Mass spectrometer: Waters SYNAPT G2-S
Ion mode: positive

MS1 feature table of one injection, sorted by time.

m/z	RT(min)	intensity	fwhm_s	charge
125.105	0.15	3.0e2	2	-
263.049	0.15	2.2e2	1	-
125.105	0.19	2.1e2	1	-
147.006	0.27	2.7e2	1	-
125.105	0.28	2.6e2	2	-
147.008	0.36	3.6e2	1	-
125.104	0.41	2.1e2	3	-
125.105	0.48	3.8e2	1	-
125.105	0.59	3.9e2	2	-
359.208	0.63	2.2e2	1	-
263.049	0.65	2.0e2	3	-
187.125	0.70	2.2e2	1	-
147.009	0.74	2.6e2	2	-
125.105	0.81	3.2e2	3	1
187.123	0.81	2.2e2	1	-
125.105	0.95	4.2e2	2	-
230.046	0.96	2.1e2	1	-
263.049	0.97	2.9e2	1	-
171.146	1.02	2.0e2	1	-
125.105	1.03	2.7e2	1	-
359.210	1.03	2.4e2	1	-
125.105	1.06	4.0e2	1	-
147.008	1.07	4.1e2	3	-
125.105	1.11	3.3e2	1	-
359.208	1.14	2.5e2	1	-
125.105	1.19	3.6e2	3	-
263.051	1.20	2.1e2	3	-
263.050	1.35	2.3e2	1	-
359.209	1.35	2.4e2	7	1
359.213	1.35	2.1e2	3	1
125.105	1.39	2.8e2	3	-
147.009	1.41	2.8e2	1	-
204.120	1.43	3.8e2	1	-
204.117	1.46	2.2e2	2	-
125.104	1.56	4.1e2	1	-
359.212	1.57	2.0e2	1	1
359.206	1.58	2.6e2	1	-
125.105	1.60	3.0e2	3	-
359.212	1.65	2.1e2	2	-
359.210	1.75	2.6e2	2	1
